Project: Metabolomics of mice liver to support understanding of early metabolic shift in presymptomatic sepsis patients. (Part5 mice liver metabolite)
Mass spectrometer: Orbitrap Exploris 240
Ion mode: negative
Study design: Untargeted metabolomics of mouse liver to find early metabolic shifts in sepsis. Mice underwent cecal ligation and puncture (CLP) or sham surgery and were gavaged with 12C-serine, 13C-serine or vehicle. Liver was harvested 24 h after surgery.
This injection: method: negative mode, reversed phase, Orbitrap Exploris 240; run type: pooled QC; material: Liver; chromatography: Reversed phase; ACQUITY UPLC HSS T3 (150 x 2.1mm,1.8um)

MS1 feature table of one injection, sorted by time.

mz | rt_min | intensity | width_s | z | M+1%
187.874 | 3.49 | 1.6e5 | 81 | - | -
129.936 | 3.49 | 1.6e5 | 16 | - | -
100.934 | 3.49 | 1.5e5 | 5 | - | -
209.834 | 3.49 | 1.3e5 | 57 | - | -
238.875 | 3.49 | 1.1e5 | 81 | - | -
189.871 | 3.49 | 1.1e5 | 81 | - | -
244.130 | 3.49 | 8.9e4 | 5 | 1 | 13
123.878 | 3.49 | 8.8e4 | 69 | - | -
143.884 | 3.49 | 7.9e4 | 69 | - | -
173.926 | 3.49 | 7.0e4 | 25 | - | -
283.856 | 3.49 | 5.0e4 | 38 | - | -
119.908 | 3.49 | 3.8e4 | 3 | - | -
145.881 | 3.50 | 5.2e4 | 91 | - | -
195.811 | 3.53 | 4.8e4 | 109 | - | -
173.093 | 3.56 | 2.4e5 | 5 | 1 | 7
203.104 | 3.56 | 4.8e4 | 5 | - | -
240.872 | 3.56 | 4.7e4 | 92 | - | -
116.929 | 3.58 | 2.3e5 | 77 | - | -
188.056 | 3.62 | 2.4e5 | 5 | 1 | 10
286.973 | 3.62 | 3.5e4 | 5 | - | -
102.934 | 3.70 | 7.4e4 | 13 | - | -
554.124 | 3.71 | 1.1e5 | 7 | 1 | 32
338.859 | 3.71 | 7.7e4 | 128 | - | -
244.130 | 3.77 | 2.2e5 | 5 | 1 | 11
165.005 | 3.77 | 5.5e4 | 4 | - | -
167.021 | 3.79 | 2.2e5 | 5 | 1 | 6
205.936 | 3.79 | 4.2e4 | 93 | - | -
308.864 | 3.81 | 5.0e4 | 53 | - | -
98.907 | 3.82 | 5.4e4 | 7 | - | -
276.018 | 3.83 | 1.3e5 | 4 | - | -
342.997 | 3.83 | 1.2e5 | 4 | - | -
264.981 | 3.83 | 1.1e5 | 4 | - | -
360.099 | 3.83 | 8.8e4 | 3 | - | -
596.882 | 3.83 | 7.6e4 | 4 | 1 | 32
231.020 | 3.83 | 6.2e4 | 4 | - | -
389.003 | 3.83 | 6.0e4 | 4 | - | -
433.948 | 3.83 | 5.3e4 | 4 | - | -
265.989 | 3.83 | 5.1e4 | 4 | - | -
254.952 | 3.83 | 4.2e4 | 4 | - | -
421.948 | 3.83 | 4.1e4 | 4 | - | -
